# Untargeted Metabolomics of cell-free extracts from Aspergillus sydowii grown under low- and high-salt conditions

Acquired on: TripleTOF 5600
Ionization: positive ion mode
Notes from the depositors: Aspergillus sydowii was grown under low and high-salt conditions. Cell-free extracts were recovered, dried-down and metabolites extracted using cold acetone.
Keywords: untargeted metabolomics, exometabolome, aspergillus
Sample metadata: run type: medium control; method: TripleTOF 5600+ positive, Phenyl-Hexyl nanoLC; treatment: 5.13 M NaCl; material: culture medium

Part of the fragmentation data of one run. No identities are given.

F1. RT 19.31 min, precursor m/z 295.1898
85.0296 6
139.1132 9
175.1079 9
193.1235 9
221.1184 74
239.1285 28
277.1081 5
277.1761 8
277.2177 7
295.1866 100

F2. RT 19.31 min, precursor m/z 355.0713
73.0487 10
172.1291 8
267.0020 31
355.0687 100

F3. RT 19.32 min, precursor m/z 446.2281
60.0582 13
73.0492 4
147.0668 8
148.0669 4
207.0330 3
325.9865 7
341.0196 31
342.0191 100
401.1926 4
430.0850 23

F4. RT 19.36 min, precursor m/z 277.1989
75.0283 6
91.0554 5
117.0729 25
149.0767 6
157.1083 11
187.0912 8
217.1408 100
217.1659 7
219.1411 14
219.1590 45

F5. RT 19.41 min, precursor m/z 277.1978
75.0280 17
93.0411 5
113.0777 6
117.0743 33
127.0945 6
135.0518 6
217.1396 100
217.1541 34
219.1543 81
259.1789 6

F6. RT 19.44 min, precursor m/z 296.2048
208.0310 12
222.1232 37
233.1336 100
240.0823 22
243.2119 30
250.1865 48
265.1225 5
278.1371 19

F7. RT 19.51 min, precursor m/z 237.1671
91.0563 3
159.1121 2
217.1408 70
219.0832 4
219.1572 100
219.1987 4

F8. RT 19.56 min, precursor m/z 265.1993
91.0569 3
127.0904 2
135.0612 3
149.0758 2
215.1247 3
217.1419 100
219.1571 78
245.1735 26
247.1862 18
265.1966 20

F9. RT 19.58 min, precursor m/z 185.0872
98.9631 8
99.9712 12
107.0372 6
114.9569 22
115.9634 10
139.9859 7
143.9591 100
149.1336 9
167.1419 9
185.0865 89

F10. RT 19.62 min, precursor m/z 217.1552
69.0723 23
89.0627 13
111.1174 100
129.0699 24
129.1259 31
147.0811 9
155.0708 18
173.0811 34
187.0934 8
199.1691 31

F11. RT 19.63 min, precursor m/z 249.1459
105.0314 5
163.0599 6
179.0512 19
181.0671 7
193.1225 7
207.0818 12
208.0173 3
231.1230 15
231.1398 8
249.1432 100

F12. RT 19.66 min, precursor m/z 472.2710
120.0568 26
146.0732 5
202.1363 21
215.0813 3
216.1560 1
454.3150 1
472.2749 100

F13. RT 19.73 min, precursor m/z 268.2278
136.0606 37
195.0979 23
218.1477 19
219.1387 21
220.1422 100
222.1551 76
233.1345 21
248.1815 27
250.1842 22
251.1649 29

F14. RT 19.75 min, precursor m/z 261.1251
91.0545 4
92.0619 3
169.1602 2
173.0114 8
217.1394 12
218.1423 100
219.1553 10
220.1597 75
238.1669 3
243.1963 11

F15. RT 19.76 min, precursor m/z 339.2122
195.1036 3
251.0655 3
251.1639 17
253.1353 2
282.0556 7
283.1484 12
293.1313 3
295.1884 3
321.1964 3
339.2072 100

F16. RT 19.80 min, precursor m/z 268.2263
136.0551 15
136.0641 20
146.1020 25
220.1348 48
220.1490 100
221.1534 37
222.1487 34
222.1597 56
248.1808 20
250.1903 44

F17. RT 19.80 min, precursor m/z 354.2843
59.0516 11
103.0764 100
119.0710 9
163.1281 12
175.1311 61
175.1429 9
257.2435 6
290.0943 9
337.2430 7
354.2813 55

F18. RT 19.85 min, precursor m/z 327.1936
174.9933 38
239.1585 100
250.9955 68
251.0382 11
281.0515 48
281.0743 96

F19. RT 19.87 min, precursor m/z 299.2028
187.0031 11
211.1474 8
253.1139 6
253.1946 22
257.2516 8
267.0205 7
281.0521 19
281.1874 6
281.2460 7
283.0491 100

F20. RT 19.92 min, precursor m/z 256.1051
107.0878 6
135.0787 47
136.0827 5
160.0453 44
169.0507 10
198.1861 27
227.0826 100
236.0728 7
239.1521 8
250.0201 9

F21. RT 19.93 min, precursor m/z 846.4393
119.0849 52
135.0813 22
147.0649 5
281.1391 21
295.1209 4
415.2119 100

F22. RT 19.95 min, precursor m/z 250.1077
135.0811 28
158.0032 10
158.9769 25
160.0470 39
180.0507 25
182.0672 16
204.0061 26
207.0779 10
227.0844 100
232.1222 22

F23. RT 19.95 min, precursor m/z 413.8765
133.0712 48
225.1008 20
262.0107 13
317.0742 24
325.7917 15
342.2334 30
373.1410 16
373.1951 60
379.1588 100
397.1630 22

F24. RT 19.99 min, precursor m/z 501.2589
120.0816 13
166.0845 14
166.0928 3
245.1514 100
261.0805 3
261.0940 13
263.1589 14
279.0900 8
308.1390 17
437.1292 3

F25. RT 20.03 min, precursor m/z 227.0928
135.1152 10
153.1256 18
160.0478 14
167.0760 10
177.1264 15
183.0576 12
199.1012 40
209.1523 26
209.1950 8
227.0956 100

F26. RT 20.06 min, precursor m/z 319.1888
114.0602 9
123.1150 10
133.1032 17
151.1131 21
170.1186 10
207.0966 9
225.1615 11
261.0879 100
283.2087 9
301.2257 10

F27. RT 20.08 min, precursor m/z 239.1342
105.0342 10
115.0547 4
133.0650 10
143.0494 4
161.0599 100
178.0782 3
193.1012 17
203.0848 5
221.0961 55

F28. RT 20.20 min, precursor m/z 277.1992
59.0350 7
91.0531 4
93.0378 4
117.0737 29
159.0826 3
217.1427 100
219.1560 50
221.1245 6
235.1651 4
277.2032 10

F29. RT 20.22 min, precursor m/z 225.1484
123.0100 20
151.0295 13
151.0475 13
155.0641 33
197.0670 11
197.0980 24
207.1628 19
207.1709 23
209.0318 77
225.1463 100

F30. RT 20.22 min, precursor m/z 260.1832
91.0558 3
135.0651 2
149.0842 3
187.0924 3
217.1409 100
219.1551 65
260.1801 11

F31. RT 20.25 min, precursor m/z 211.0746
105.0343 100
137.9606 14
141.0322 10
169.0617 40
169.0977 8
170.0714 9
175.1512 11
178.9882 12
193.1632 16
193.1966 15

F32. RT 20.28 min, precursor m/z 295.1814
125.0914 6
139.1118 20
151.1066 9
173.1311 5
185.1237 6
249.2160 7
259.2011 12
259.2158 10
277.2164 100
295.1831 96

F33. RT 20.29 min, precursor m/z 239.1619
133.0663 6
161.0589 25
197.0722 5
219.1415 25
219.1613 3
221.0898 16
221.1014 10
221.1332 3
221.1547 20
239.1598 100

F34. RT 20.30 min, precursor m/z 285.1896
71.0888 13
219.1498 11
225.1120 6
225.1279 29
225.1734 6
239.1567 24
245.1811 12
267.1749 13
267.1991 6
285.1920 100

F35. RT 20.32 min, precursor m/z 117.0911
59.0523 100
61.0319 3
89.0653 2
117.0923 14

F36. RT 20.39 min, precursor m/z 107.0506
61.0315 100
89.0618 14
107.0501 28

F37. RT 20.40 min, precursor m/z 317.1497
147.0813 33
189.1276 27
271.1036 17
271.1852 13
271.2079 42
271.2614 44
299.1622 17
299.1996 31
299.2254 20
317.1476 100

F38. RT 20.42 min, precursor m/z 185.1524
99.9695 15
114.9569 22
115.9653 12
126.9601 5
139.9884 14
140.9960 12
143.9592 100
149.1325 20
167.1391 23
185.1516 25

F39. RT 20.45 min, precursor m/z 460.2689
119.0852 100
133.0619 6
135.0773 38
263.1257 12
281.1233 6
281.1413 30
415.2008 44
415.2193 45
442.7950 13
460.2693 13

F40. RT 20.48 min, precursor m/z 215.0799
109.1036 18
127.0225 5
127.1122 100
129.0023 7
142.0010 6
157.0336 34
159.0312 11
174.0170 6
175.0428 8
197.1511 14

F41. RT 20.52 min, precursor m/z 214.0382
77.0409 6
84.9615 7
140.9998 62
154.9626 4
158.0264 100
168.0756 3
173.0116 52
191.0164 4
196.1799 3
197.1590 8

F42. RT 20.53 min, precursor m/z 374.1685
60.0584 15
73.0498 4
267.9995 6
269.0011 15
269.9942 25
271.1032 2
356.0652 4
356.2342 2
357.0615 4
358.0679 100

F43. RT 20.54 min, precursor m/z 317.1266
149.0598 100
150.0638 75
151.0646 62
189.1297 21
217.1268 11
241.0722 11
259.1608 10
271.2628 38
299.1753 11
299.2003 11

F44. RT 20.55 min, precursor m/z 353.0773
193.0904 15
230.2127 13
233.0665 4
297.1588 45
297.1864 5
353.0813 100

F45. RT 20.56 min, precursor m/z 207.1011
69.0718 26
73.0660 35
81.0751 28
123.1252 34
133.1081 24
149.0628 100
189.1709 14
189.9936 28
190.0061 42

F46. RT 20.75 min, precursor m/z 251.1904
121.0282 19
139.0382 60
149.0232 49
161.0958 16
162.0998 28
163.1013 47
177.0525 25
217.1407 18
219.1559 21
251.1912 100

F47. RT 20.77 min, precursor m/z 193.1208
107.0528 4
117.9573 3
133.0627 11
135.0799 12
151.9482 3
161.0921 6
161.1059 4
175.1111 32
175.1414 8
193.1201 100

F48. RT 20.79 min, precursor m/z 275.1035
158.9764 71
175.9743 32
186.9957 40
188.0149 100
188.9807 40
190.0300 23
229.0163 44
229.2117 22
234.0175 56
257.2161 23

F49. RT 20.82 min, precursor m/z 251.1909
121.0265 13
139.0370 52
149.0243 33
162.0975 32
163.1016 49
177.0574 19
217.1391 27
219.1531 20
233.1402 23
251.1896 100

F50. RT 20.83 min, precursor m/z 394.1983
136.0515 25
138.1314 3
159.0691 5
218.1382 4
235.1041 3
300.1819 25
321.0724 4
321.0957 6
377.2585 8
394.2003 100

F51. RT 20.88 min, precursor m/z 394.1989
136.0523 28
216.0469 5
218.1315 7
261.1612 6
300.1783 28
321.0952 16
348.2568 3
353.2216 3
377.2613 14
394.2012 100

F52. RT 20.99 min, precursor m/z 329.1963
55.0207 19
98.9862 58
113.0576 76
141.0885 66
176.9818 15
241.1643 20
252.9909 48
271.2664 58
283.0719 18
329.2006 100

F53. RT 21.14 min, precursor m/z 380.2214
168.1391 4
212.0651 3
213.1857 4
226.0903 6
253.1250 10
268.1337 10
282.1523 6
339.1914 4
362.2020 4
380.2232 100

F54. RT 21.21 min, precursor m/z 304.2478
111.1172 74
113.0577 31
199.1699 58
212.8567 55
213.1485 100
235.1119 44
256.2632 42
259.1782 31
267.8990 41
269.1815 36

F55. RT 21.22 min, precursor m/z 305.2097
157.0984 5
185.1320 5
195.1203 4
213.1276 26
217.1385 6
219.1693 5
241.1232 42
263.2029 38
273.1440 12
305.2078 100

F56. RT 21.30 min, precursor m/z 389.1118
149.0448 24
207.0321 50
223.0625 100
267.0051 6
281.0515 100
297.0779 15
301.1350 10
355.0677 15
356.0686 26
372.1022 5

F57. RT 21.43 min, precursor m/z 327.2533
98.9843 5
174.9957 9
215.0276 3
219.1348 4
239.1615 25
251.0002 4
267.8976 3
281.0577 2
309.2453 4
327.2505 100

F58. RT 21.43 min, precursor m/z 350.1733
123.1150 2
124.1123 8
136.0520 61
162.0681 4
218.1332 3
255.1570 2
256.1516 17
309.1795 1
350.1721 100

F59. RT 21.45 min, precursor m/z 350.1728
123.1166 3
124.1132 8
136.0527 57
162.0709 2
218.1302 4
256.1533 10
350.1729 100

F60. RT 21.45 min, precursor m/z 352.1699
123.1150 1
124.1151 5
136.0469 1
136.0540 3
138.0500 48
164.0612 1
220.1277 2
256.1524 12
352.1708 100

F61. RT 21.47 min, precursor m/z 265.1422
91.0559 3
135.0619 2
149.0234 6
149.0782 2
217.1405 100
219.1564 88
237.1662 3
245.1717 26
247.1874 18

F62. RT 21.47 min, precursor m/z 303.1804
121.0113 5
165.0869 3
203.0920 22
285.1671 100
303.1841 10

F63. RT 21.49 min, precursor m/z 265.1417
91.0553 3
149.0237 5
217.1410 100
219.1567 85
237.1661 2
245.1719 26
247.1878 16

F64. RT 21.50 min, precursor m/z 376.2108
323.0085 100
323.0239 35
353.1499 12
360.0717 37
360.0851 12
361.0555 19

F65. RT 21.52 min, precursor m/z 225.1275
105.0357 18
105.0697 82
123.0039 29
151.0352 24
179.0647 33
183.0900 28
183.9627 66
189.1640 21
209.0306 96
225.1265 100

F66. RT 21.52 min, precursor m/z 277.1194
75.0270 5
91.0542 3
93.0380 3
117.0732 27
135.0617 3
149.0790 2
217.1407 100
219.1555 59
221.1174 4
277.1219 6

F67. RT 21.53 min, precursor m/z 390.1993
60.0578 100
223.0704 8
224.0629 20
224.0745 3
267.0028 26
281.0473 12
302.1497 9
357.0595 10
357.0955 13

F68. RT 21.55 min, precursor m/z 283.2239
165.9052 3
177.0910 1
195.0999 6
217.1386 4
219.1596 14
265.1454 1
265.2044 1
265.2166 3
267.0113 2
283.2245 100

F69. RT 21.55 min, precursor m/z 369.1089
105.0672 26
173.1543 45
203.1117 24
239.0536 40
281.0562 100
305.2079 15
323.0095 46
323.0653 15
333.1764 62

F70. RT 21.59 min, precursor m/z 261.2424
107.0723 2
136.0639 3
173.0102 2
188.0968 2
217.1390 12
218.1436 100
219.1562 6
220.1591 71
238.1739 3
261.2445 3

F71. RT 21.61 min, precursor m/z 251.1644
120.0578 67
139.0376 5
149.0209 5
152.0481 17
161.1039 4
162.1047 14
163.0754 22
178.1011 40
219.1479 5
251.1683 100

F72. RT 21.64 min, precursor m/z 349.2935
89.0611 85
99.0451 92
100.0472 51
133.0838 74
195.1201 100
195.1329 55
237.1019 65
238.1213 74
303.1893 76
332.1542 80

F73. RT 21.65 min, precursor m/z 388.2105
113.0590 12
141.0898 50
142.0975 28
163.0798 9
266.9981 19
355.0666 100
370.2864 9
371.0934 23
371.1142 9
371.2195 18

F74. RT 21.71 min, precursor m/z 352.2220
60.0583 100
138.0511 46
145.0466 6
239.1493 6
239.1777 6
256.1788 6
292.0938 46
293.0443 7
293.0712 18
334.1745 7

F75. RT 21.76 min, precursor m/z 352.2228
60.0586 100
138.0504 4
282.1603 11
291.0620 11
292.0947 33
292.1112 7
293.1743 30
311.3280 11
316.0419 8
321.0642 4

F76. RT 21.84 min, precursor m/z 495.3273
91.0550 3
203.1077 3
217.1410 100
219.1514 23
219.1653 10
219.1786 6
279.1404 4
335.2101 6
441.7811 9
441.8086 27

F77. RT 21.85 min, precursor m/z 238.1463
91.0558 2
164.0744 2
182.0796 6
210.1192 3
218.1425 92
220.1609 100
238.1450 22

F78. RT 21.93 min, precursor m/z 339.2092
191.1782 5
227.0807 21
251.1679 2
251.2069 4
253.1492 2
281.0476 4
283.1477 100
293.1599 3
321.1173 4
339.2076 41

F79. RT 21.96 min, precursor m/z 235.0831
95.0868 10
123.0506 11
147.1166 10
151.0592 28
165.0727 15
175.1514 13
177.1638 28
179.1088 28
191.1854 14
217.1960 100

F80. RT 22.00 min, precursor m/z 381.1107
179.0024 2
185.0957 11
235.0271 2
280.0976 2
291.0729 3
293.1799 2
309.1673 4
363.1033 5
363.3641 2
381.1106 100

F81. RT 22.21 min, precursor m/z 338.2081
60.0582 100
239.1629 21
281.0511 33
293.1742 5
301.8752 7
303.3173 5
320.1660 10
321.2008 8
321.3093 11
338.2059 13

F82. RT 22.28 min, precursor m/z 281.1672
149.0239 57
150.0272 82
151.0294 100
205.0977 3
206.0870 3
207.0924 14
223.1276 4
265.0080 7
265.0312 6
281.1653 21

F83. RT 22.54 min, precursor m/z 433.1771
119.0860 100
199.1750 3
208.9566 6
327.2418 3
351.1291 98
369.1320 17
369.1723 14
387.1841 5
392.1694 11
415.1785 4

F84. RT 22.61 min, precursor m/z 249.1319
118.0755 9
137.0612 33
157.0321 10
157.1042 15
160.1258 14
161.0955 100
176.1216 28
207.0823 48
231.1332 9
231.2090 13

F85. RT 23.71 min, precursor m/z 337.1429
103.0773 14
116.0547 45
172.1152 100
204.0874 38
204.0977 11
249.0347 8
249.1781 17
254.8689 22
300.8692 33
337.1466 7

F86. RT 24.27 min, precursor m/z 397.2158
172.9897 8
187.0061 4
229.0554 3
310.1774 8
311.1552 6
311.1715 9
315.1640 100
356.1886 17
356.2073 6
361.2661 5

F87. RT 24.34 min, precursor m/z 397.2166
172.9894 7
175.0057 5
259.0993 4
310.1742 6
311.1690 10
314.1681 5
315.1621 100
356.1983 14
361.3099 4
379.1453 4

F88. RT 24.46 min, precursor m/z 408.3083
81.0186 15
150.0875 8
178.1151 11
206.1516 12
221.1757 48
248.1617 11
250.1781 100
266.1678 21
362.3113 10
406.2963 21

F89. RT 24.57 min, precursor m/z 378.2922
199.1366 3
223.0462 6
245.1595 27
269.2606 3
269.2768 3
323.2264 28
341.3071 9
343.3081 30
343.3370 5
378.2899 100

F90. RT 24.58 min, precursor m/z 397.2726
158.9773 29
174.9972 18
193.0425 13
271.0995 30
311.1653 24
315.1600 100
315.1862 27
333.1707 8
356.1953 34
361.2791 26

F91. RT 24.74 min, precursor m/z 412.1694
60.0580 100
172.1139 31
279.2236 31
311.1535 7
338.2423 7
339.7978 9
349.3039 5
353.1564 23
371.1574 46
371.1783 14

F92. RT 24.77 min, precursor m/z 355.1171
73.0474 9
116.0531 21
118.0496 9
172.1160 69
174.1120 24
204.0885 13
206.0836 18
266.9991 100
268.9811 6
281.0526 10

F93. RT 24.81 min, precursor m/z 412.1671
60.0581 100
116.0510 5
172.1167 14
279.2090 22
295.2010 11
297.2262 11
312.1863 6
313.1760 6
371.1525 21
376.1799 5

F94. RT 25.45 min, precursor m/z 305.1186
155.0508 29
156.0534 32
177.1662 18
185.0568 25
189.1280 62
199.0730 27
217.1602 18
259.2445 32
287.1125 27
305.1221 100

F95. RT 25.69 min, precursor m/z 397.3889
60.0585 100
175.0060 8
309.2075 8
315.1608 29
321.3075 8
323.2146 7
329.2363 19
338.3430 66
339.3307 7
379.3530 6

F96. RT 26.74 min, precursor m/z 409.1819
59.9922 2
116.0522 16
172.1151 100
204.0890 21
391.3555 3

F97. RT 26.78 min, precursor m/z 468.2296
60.0580 100
172.1156 62
283.1808 34
323.2185 11
413.8292 12
414.7955 38
427.2767 4
451.3783 30
468.2253 4

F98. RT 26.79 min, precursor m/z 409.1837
57.0745 3
116.0522 16
172.1163 100
204.0874 31
233.7715 5
